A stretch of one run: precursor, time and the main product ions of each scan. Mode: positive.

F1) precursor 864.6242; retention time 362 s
#mz,Relative (%)
844.5286,4
829.5562,5
806.5694,98
723.5339,100
184.0732,10

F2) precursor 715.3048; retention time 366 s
#mz,Relative (%)
700.5735,45
698.5004,40
683.4813,15
682.5604,100
681.4713,96
547.3981,4
520.5094,43
502.4985,15
282.2791,6
264.2685,53

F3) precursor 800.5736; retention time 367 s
#mz,Relative (%)
800.5789,11
782.5707,69
184.0734,100
124.9994,5

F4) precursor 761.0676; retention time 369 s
#mz,Relative (%)
186.0781,18
185.0766,33
184.0736,100

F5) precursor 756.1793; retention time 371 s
#mz,Relative (%)
690.5414,100
549.4841,33
184.0730,25

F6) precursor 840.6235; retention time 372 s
#mz,Relative (%)
783.5722,9
782.5696,30
699.5335,100
184.0733,6

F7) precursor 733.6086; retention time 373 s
#mz,Relative (%)
731.2142,5
722.5181,50
581.4989,8
364.2614,12
359.2587,25
185.0760,20
184.0729,100

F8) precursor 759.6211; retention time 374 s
#mz,Relative (%)
757.1536,8
733.5610,27
185.0753,28
184.0726,100

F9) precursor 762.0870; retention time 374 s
#mz,Relative (%)
759.5759,100
185.0763,12
184.0730,60

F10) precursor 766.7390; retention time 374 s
#mz,Relative (%)
759.5753,9
625.5094,100
624.5076,29
623.5054,21

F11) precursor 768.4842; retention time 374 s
#mz,Relative (%)
766.5319,16
627.5178,13
625.5110,100
624.5076,14
623.5046,10

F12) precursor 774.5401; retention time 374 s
#mz,Relative (%)
774.5446,44
768.5407,63
766.5321,16
633.5262,23
627.5157,48
626.5141,11
625.5111,100
624.5066,12
623.5041,8
599.5031,9
579.5292,6

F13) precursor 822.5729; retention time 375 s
#mz,Relative (%)
822.5844,100
816.5805,38
786.5930,13
786.5047,4
764.5240,10
758.5719,88
675.5358,15
637.5540,20
631.5562,13
623.5043,10
184.0727,18

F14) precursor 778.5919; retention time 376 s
#mz,Relative (%)
778.5955,40
748.5510,100
623.5013,5
607.5044,18
599.5073,8
388.2612,15
361.2754,26
359.2604,6
184.0739,21

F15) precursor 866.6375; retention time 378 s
#mz,Relative (%)
866.6308,29
820.5883,53
808.5865,100
725.5517,10
184.0734,20

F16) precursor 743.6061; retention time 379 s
#mz,Relative (%)
716.5554,76
602.5131,26
601.5108,5
600.5073,6
575.5049,100
184.0732,37

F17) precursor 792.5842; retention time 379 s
#mz,Relative (%)
787.5983,25
651.5258,100
650.5240,18
649.5200,11
579.5355,4
184.0733,8

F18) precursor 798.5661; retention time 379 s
#mz,Relative (%)
798.5601,19
792.5575,42
651.5280,100
650.5240,12
649.5202,8
184.0733,5

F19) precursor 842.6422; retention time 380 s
#mz,Relative (%)
798.5664,8
792.5563,9
784.5852,100
701.5406,6
657.5734,21
651.5297,16
184.0729,11

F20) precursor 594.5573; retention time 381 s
#mz,Relative (%)
337.2256,13
337.1981,11
59.0624,100

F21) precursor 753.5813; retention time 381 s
#mz,Relative (%)
753.5861,71
731.6066,100
713.5974,5
694.5082,19
581.5410,55
580.5363,9
579.5312,8
570.5222,9
184.0729,80

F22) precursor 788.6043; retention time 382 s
#mz,Relative (%)
788.5931,100
753.5884,32
745.4767,3
731.6028,13
694.5098,11
647.4985,9
603.5341,16
581.5420,22
580.5397,3
579.5329,3
570.5266,5
186.0764,4
185.0759,4
184.0726,11

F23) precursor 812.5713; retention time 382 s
#mz,Relative (%)
788.5953,31
627.5358,100
603.5327,6
341.3058,10
184.0726,5

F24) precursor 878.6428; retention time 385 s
#mz,Relative (%)
820.5826,8
786.5908,100
184.0725,18

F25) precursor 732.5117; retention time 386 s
#mz,Relative (%)
730.2802,8
714.6000,13
185.0757,37
184.0733,100
125.0003,5

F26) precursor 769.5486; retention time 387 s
#mz,Relative (%)
766.5687,69
628.5237,8
625.5220,100
580.5377,7
339.2911,17
184.0735,26

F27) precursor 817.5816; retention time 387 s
#mz,Relative (%)
772.5833,4
734.5704,25
676.5388,100
675.5362,64
184.0723,5

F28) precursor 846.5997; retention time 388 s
#mz,Relative (%)
846.6050,18
817.5596,79
816.5536,6
734.5721,20
676.5411,100
675.5355,14
184.0734,8

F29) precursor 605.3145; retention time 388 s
#mz,Relative (%)
605.3102,100
575.3066,32
117.0099,15

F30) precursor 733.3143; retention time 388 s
#mz,Relative (%)
605.3146,36
575.3013,14
186.0776,11
185.0751,29
184.0727,100

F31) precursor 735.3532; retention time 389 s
#mz,Relative (%)
733.6156,5
733.2320,16
497.3419,5
185.0739,40
184.9627,4
184.8557,7
184.0721,100
124.9991,9
86.0969,4

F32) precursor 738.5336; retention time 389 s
#mz,Relative (%)
735.5715,55
186.0772,13
185.0759,30
184.0730,100
124.9998,4

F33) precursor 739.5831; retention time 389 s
#mz,Relative (%)
739.5837,100
737.5818,6
736.2200,4
735.5682,70
188.0834,5
187.0812,13
186.0768,53
185.0755,47
184.0727,86

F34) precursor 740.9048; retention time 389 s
#mz,Relative (%)
738.5806,100
735.5725,10
186.0763,7
185.0751,5
184.0730,11

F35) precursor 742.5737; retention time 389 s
#mz,Relative (%)
742.5642,100
739.5872,7
738.5831,17
734.5699,3
601.5196,50
184.0732,20

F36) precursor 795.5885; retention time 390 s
#mz,Relative (%)
795.5902,24
792.5922,91
778.5561,20
737.5814,10
734.5729,95
651.5355,40
579.5360,100
184.0733,27

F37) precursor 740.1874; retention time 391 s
#mz,Relative (%)
674.5115,100
533.4908,17
434.2729,6
364.2600,37
339.2946,4
311.2573,94

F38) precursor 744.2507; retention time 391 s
#mz,Relative (%)
740.5724,13
740.5353,5
736.5749,11
735.5745,16
734.5812,7
674.5143,100
603.5240,47
602.5182,8
599.4952,7
533.4951,20
364.2601,28
311.2581,64
279.2677,4
185.0766,5
184.0737,57

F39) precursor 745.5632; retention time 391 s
#mz,Relative (%)
740.5657,5
736.5759,7
735.5751,21
734.5671,100
727.5956,7
697.4820,11
674.5129,49
604.5288,18
603.5211,61
602.5208,12
601.5195,5
599.5026,6
573.4829,7
533.4904,7
364.2610,9
311.2582,19
185.0761,9
184.0730,96

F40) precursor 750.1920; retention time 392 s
#mz,Relative (%)
745.5942,9
734.5704,5
609.5239,100
387.2822,28
386.2786,39
385.2750,21
366.2683,8
365.2663,16
364.2627,13

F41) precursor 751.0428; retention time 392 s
#mz,Relative (%)
610.5285,66
609.5239,100
387.2807,24
386.2786,30
385.2712,15
366.2673,6
365.2633,12
364.2617,8

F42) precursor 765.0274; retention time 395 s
#mz,Relative (%)
762.5937,100
186.0774,16
185.0759,30
184.0730,74

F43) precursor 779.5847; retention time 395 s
#mz,Relative (%)
774.5453,100
638.5242,10
633.5242,18
390.2771,29
385.2752,68

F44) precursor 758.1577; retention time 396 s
#mz,Relative (%)
722.5165,6
185.0781,12
184.0736,100

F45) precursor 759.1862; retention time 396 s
#mz,Relative (%)
757.6211,8
185.0755,11
184.0737,100

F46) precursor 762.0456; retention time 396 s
#mz,Relative (%)
759.6303,4
758.6274,8
185.0756,24
184.0730,100
124.9999,5

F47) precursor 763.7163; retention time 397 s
#mz,Relative (%)
761.5934,40
761.1635,5
186.0777,23
185.0765,35
184.0733,100

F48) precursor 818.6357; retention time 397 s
#mz,Relative (%)
818.6316,23
782.5685,14
771.5985,6
763.5970,47
760.5873,100
677.5532,8
184.0728,20

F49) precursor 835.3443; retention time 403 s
#mz,Relative (%)
832.9410,20
185.0747,32
184.9603,5
184.0724,100
124.9994,7

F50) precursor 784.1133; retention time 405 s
#mz,Relative (%)
760.5866,100
184.0728,61

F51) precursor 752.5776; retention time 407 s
#mz,Relative (%)
745.6228,53
728.5671,6
710.5952,7
611.5393,100
604.5337,12
520.5098,10
264.2689,11
184.0730,18

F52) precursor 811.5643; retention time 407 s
#mz,Relative (%)
809.0207,11
185.0752,24
184.0729,100
124.9993,4

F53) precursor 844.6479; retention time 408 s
#mz,Relative (%)
844.6558,11
820.5971,40
811.6065,100
786.6005,67
703.5704,5
679.5558,6
651.5327,25
184.0730,28

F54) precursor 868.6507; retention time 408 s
#mz,Relative (%)
868.6535,22
844.6334,9
820.5936,11
811.6052,28
810.6017,100
786.6036,33
727.5616,6
651.5335,6
184.0731,19

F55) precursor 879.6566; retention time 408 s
#mz,Relative (%)
879.6608,11
868.6495,24
820.6022,6
811.6038,16
810.6047,100
792.5566,17
786.6015,18
727.5712,7
651.5349,14
184.0736,14

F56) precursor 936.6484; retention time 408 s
#mz,Relative (%)
936.6505,100
879.6624,10
879.5890,4
868.6393,25
820.5927,5
811.6108,12
810.6036,81
793.5618,4
792.5544,29
786.5976,15
727.5671,5
652.5342,4
651.5331,35
184.0726,19

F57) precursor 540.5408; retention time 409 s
#mz,Relative (%)
522.5131,100
504.5131,8
283.2868,5
266.2747,20
265.2701,43
264.2670,20

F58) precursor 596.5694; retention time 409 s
#mz,Relative (%)
596.5773,16
540.5293,14
522.5100,100
504.5026,9
284.2868,5
283.2838,6
266.2755,22
265.2721,44
264.2670,18
59.0628,10

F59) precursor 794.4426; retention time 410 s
#mz,Relative (%)
655.2163,5
653.5414,100
652.5392,55
651.5353,37

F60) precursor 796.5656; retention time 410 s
#mz,Relative (%)
796.5726,100
794.5624,5
655.5504,63
654.5467,15
653.5441,89
652.5417,14
651.5359,9
627.5347,7
607.5661,10

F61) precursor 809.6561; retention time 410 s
#mz,Relative (%)
796.5713,100
655.5490,83
654.5454,21
653.5398,37
652.5395,5
627.5360,8
607.5698,12
184.0734,15

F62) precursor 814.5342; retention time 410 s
#mz,Relative (%)
814.5420,100
810.6027,2
809.6014,11
796.5682,6
771.4933,14
691.5273,1
673.5176,20
655.5474,4
654.5427,1
653.5446,2
651.5321,3
629.5442,3
186.0771,1
185.0766,2
184.0736,10
164.0082,2

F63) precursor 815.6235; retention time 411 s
#mz,Relative (%)
772.4959,63
771.4919,63
692.5270,4
691.5236,5
674.5206,98
673.5195,100
652.5404,14
651.5400,17
630.5540,13
629.5513,10
186.0775,6
185.0766,12
184.0735,34
164.0089,12

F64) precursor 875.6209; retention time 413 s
#mz,Relative (%)
875.6271,14
795.5609,46
794.5623,74
762.5929,16
744.5836,6
654.5403,54
653.5406,100
652.5383,16
651.5316,49

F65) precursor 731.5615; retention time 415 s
#mz,Relative (%)
731.5522,100
726.5397,21
714.5206,8
713.5145,9
696.5045,6
695.5069,9
386.2775,32
385.2744,77
311.2372,5
293.2253,5
184.0733,18

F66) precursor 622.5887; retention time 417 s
#mz,Relative (%)
622.5883,65
546.5256,100
528.5130,8
301.1418,9
280.2630,10
262.2523,82
250.2511,7
59.0623,22

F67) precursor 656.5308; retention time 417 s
#mz,Relative (%)
627.5345,100
622.5859,59
546.5200,49
341.3048,13
311.2554,10
262.2537,15

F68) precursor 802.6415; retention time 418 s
#mz,Relative (%)
790.5380,100
776.5870,26
747.4868,10
744.5895,79
734.5710,8
649.5170,24
627.5334,22
605.5497,6
413.3044,9
184.0727,20

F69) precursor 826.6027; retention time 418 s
#mz,Relative (%)
826.6038,41
802.5987,55
790.5342,63
776.6002,8
768.5573,13
747.4843,5
744.5907,100
734.5674,5
661.5512,4
649.5154,11
627.5326,20
413.3069,10
390.2773,5
184.0729,18

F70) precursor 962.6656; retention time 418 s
#mz,Relative (%)
962.6648,100
826.6059,16
802.6124,9
790.6161,1
790.5396,7
776.5975,1
768.5571,5
747.5016,1
744.5864,14
649.5186,1
627.5349,7
413.3080,1
184.0721,14

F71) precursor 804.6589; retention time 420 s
#mz,Relative (%)
800.6152,100
800.5386,8
770.5948,32
746.6074,49
741.4849,4
663.5711,5
629.5473,11
184.0733,21

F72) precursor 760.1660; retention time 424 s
#mz,Relative (%)
185.0759,10
184.0729,100

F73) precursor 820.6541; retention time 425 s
#mz,Relative (%)
820.6465,31
764.6093,16
762.6012,100
184.0733,21

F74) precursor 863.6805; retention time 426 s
#mz,Relative (%)
820.6454,7
776.5562,37
763.6043,9
762.5992,100
635.5409,5
392.2910,5
385.2742,11
185.0764,4
184.0727,72

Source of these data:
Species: Mus musculus
Genotype: Abca1/Abcg1 double knockout, cone specific
Material: retinal tissue
Time: 1 year old
Dataset: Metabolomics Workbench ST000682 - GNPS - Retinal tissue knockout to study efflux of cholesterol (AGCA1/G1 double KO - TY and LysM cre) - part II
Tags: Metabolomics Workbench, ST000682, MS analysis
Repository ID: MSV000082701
